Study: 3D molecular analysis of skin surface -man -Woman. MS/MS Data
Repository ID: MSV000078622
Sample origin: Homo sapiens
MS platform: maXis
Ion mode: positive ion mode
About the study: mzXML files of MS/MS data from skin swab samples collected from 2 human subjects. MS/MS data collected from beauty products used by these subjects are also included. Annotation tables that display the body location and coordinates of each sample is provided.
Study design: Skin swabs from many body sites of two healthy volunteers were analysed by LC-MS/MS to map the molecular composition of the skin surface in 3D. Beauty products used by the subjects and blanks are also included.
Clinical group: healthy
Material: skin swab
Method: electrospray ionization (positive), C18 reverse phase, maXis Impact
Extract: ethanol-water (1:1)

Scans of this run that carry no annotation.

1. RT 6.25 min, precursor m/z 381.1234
185.1266; 3799 | 188.9368; 4600 | 190.9390; 3201 | 226.8180; 4399
243.1456; 5098 | 259.8737; 3201 | 260.1208; 2700 | 267.2072; 4500
280.1581; 5200 | 295.2626; 3799 | 297.2459; 3601 | 311.1848; 4700
311.3428; 3701 | 322.3128; 2800 | 325.2564; 3201 | 325.8848; 3799
327.0786; 2900 | 336.0946; 5698 | 339.1662; 2600 | 339.2139; 3799
340.9204; 3101 | 341.2068; 10000 | 357.2084; 3501 | 359.2311; 3899
378.3304; 2900 | 379.2057; 3401 | 379.2508; 4399 | 379.3491; 3301

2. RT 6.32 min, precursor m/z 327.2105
97.0996; 4823 | 117.0681; 4706 | 141.1302; 3648 | 160.0146; 6000
185.0318; 5296 | 192.8633; 4471 | 197.0507; 6238 | 227.0759; 3058
237.1014; 5529 | 240.9813; 4471 | 244.1303; 5296 | 252.1048; 5296
274.0956; 7413 | 283.2612; 4823 | 285.2766; 10000 | 286.2745; 5296
288.1015; 4706 | 296.1456; 5767 | 302.1830; 3883 | 303.1836; 6354
306.3416; 6825 | 306.9201; 1177 | 307.0317; 5767 | 308.2320; 4587
310.3183; 4354 | 311.3042; 2823 | 325.2457; 5767 | 325.3241; 5767

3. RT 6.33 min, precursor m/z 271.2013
125.0638; 8270 | 130.9991; 9813 | 131.1336; 9619 | 143.9433; 8076
164.1442; 8270 | 177.1852; 2500 | 181.1569; 9038 | 207.2073; 8076
217.1965; 6927 | 235.2023; 6349 | 237.2363; 10000 | 255.2141; 5962

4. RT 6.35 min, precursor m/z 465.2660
116.0605; 626 | 130.9992; 726 | 222.9740; 697 | 240.9814; 1323
253.9441; 626 | 255.0108; 640 | 273.1213; 654 | 282.2741; 640
290.1827; 711 | 318.2493; 811 | 351.1376; 726 | 362.0506; 726
365.1438; 967 | 379.3299; 853 | 383.1450; 768 | 385.2906; 10000
386.2974; 2561 | 387.2967; 1081 | 401.1647; 825 | 407.1710; 797
423.1689; 1010 | 424.1831; 925 | 431.3083; 683 | 440.1452; 740
440.2066; 668 | 442.1488; 1010 | 442.1880; 981 | 463.3006; 1138

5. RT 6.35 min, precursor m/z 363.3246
122.9894; 8913 | 133.0847; 7819 | 139.0832; 3638 | 164.9612; 5458
177.1058; 6548 | 181.0820; 4367 | 192.8771; 5637 | 195.1168; 7092
210.1194; 2729 | 224.1257; 7819 | 250.2472; 10000 | 256.0893; 6548
258.0868; 7275 | 276.2547; 10000 | 298.1182; 6548 | 301.2774; 6364
313.1258; 7639 | 319.0770; 6185 | 323.0530; 6548 | 327.2588; 6364
344.1839; 9093 | 345.2443; 7455 | 345.2961; 8182 | 345.3886; 2547
347.2181; 4910 | 361.1461; 5637 | 361.2299; 7092

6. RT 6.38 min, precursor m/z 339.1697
101.0273; 943 | 113.0403; 4527 | 135.1150; 7359 | 136.9277; 7734
142.9402; 10000 | 143.1457; 8679 | 213.0692; 6223 | 241.7698; 5283
281.2952; 1510 | 296.1742; 9435 | 324.3147; 6603 | 329.9698; 943
337.1111; 8864 | 337.2132; 9810 | 337.3326; 7924

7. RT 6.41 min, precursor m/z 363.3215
113.9519; 6470 | 133.0893; 2235 | 197.2016; 706 | 232.0692; 4824
250.0898; 3765 | 262.0792; 2942 | 262.2242; 8589 | 275.1642; 5176
287.2003; 5410 | 297.1773; 5527 | 301.1514; 10000 | 302.1466; 6704
303.2059; 4470 | 321.2419; 9883 | 324.3634; 4236 | 332.3835; 5059
345.2635; 4941 | 347.2588; 3765 | 352.7167; 6587 | 356.2726; 1530
361.1347; 4119 | 361.1811; 3647 | 361.2292; 4707 | 361.2709; 6704

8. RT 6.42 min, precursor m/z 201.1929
117.0939; 9121 | 131.1182; 10000 | 137.9635; 6667 | 147.0663; 7894
158.9586; 7367 | 159.1347; 8420 | 194.0035; 8947 | 199.1289; 5087

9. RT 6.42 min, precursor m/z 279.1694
93.0309; 1199 | 96.0806; 1199 | 109.1119; 1609 | 119.1031; 1324
121.0248; 3186 | 137.0441; 1294 | 138.0430; 883 | 142.1011; 978
147.0156; 1514 | 148.9717; 1862 | 149.0236; 10000 | 150.0205; 851
150.0863; 505 | 151.0264; 1641 | 167.0341; 1010 | 168.0452; 1041
184.1040; 1041 | 189.1694; 1167 | 205.0796; 1766 | 223.1286; 1356
233.1162; 1136 | 243.2085; 1167 | 244.1209; 1672 | 245.2353; 2083
257.9012; 410 | 262.2273; 1010 | 263.2467; 1388 | 275.1476; 1262

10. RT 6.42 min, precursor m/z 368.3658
91.0567; 1970 | 91.0909; 2081 | 94.9099; 1747 | 121.0679; 1263
135.0271; 1338 | 141.1278; 2007 | 164.8052; 1525 | 171.0172; 1636
227.1298; 1338 | 235.2358; 1338 | 239.1374; 1561 | 251.0410; 1859
257.1411; 1672 | 258.1505; 1561 | 283.2611; 2566 | 284.2165; 1487
301.1390; 1412 | 317.1636; 1450 | 326.9886; 1896 | 327.1979; 10000
328.2037; 2119 | 329.1986; 1785 | 345.2153; 1970 | 349.1674; 1338
351.3351; 1450 | 366.1340; 3679 | 366.1858; 1450 | 366.2620; 1636

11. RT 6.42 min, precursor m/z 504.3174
95.0883; 5063 | 102.0922; 4940 | 133.0915; 4940 | 142.0394; 5063
157.8819; 4940 | 178.0020; 4570 | 240.9565; 5680 | 241.2161; 6173
297.1909; 4570 | 303.2078; 4694 | 304.1511; 5680 | 307.1537; 5680
332.6992; 5803 | 398.6550; 5433 | 406.7058; 4570 | 407.3442; 8887
407.3924; 5310 | 424.1547; 6296 | 426.3320; 10000 | 426.3749; 5680
456.2074; 5310 | 469.3372; 5063 | 488.3099; 6546 | 490.4406; 6669
501.3372; 7408 | 501.7212; 5187 | 502.3321; 4570 | 502.4492; 6296

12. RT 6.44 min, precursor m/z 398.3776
93.0693; 2083 | 111.0789; 3035 | 123.0909; 3807 | 133.1008; 2618
235.1077; 2737 | 238.0554; 2261 | 267.1487; 3572 | 270.3164; 2202
275.1575; 3035 | 289.8810; 2142 | 293.1633; 2618 | 294.2137; 2440
296.2723; 1667 | 299.1085; 2916 | 300.2695; 2500 | 301.1479; 5177
302.1414; 1904 | 307.1712; 2321 | 309.2762; 10000 | 310.2855; 2023
310.3177; 5535 | 311.2868; 2381 | 339.1589; 2856 | 340.3254; 2202
341.6667; 2856 | 355.2478; 2677 | 384.7013; 1904 | 396.0924; 1844
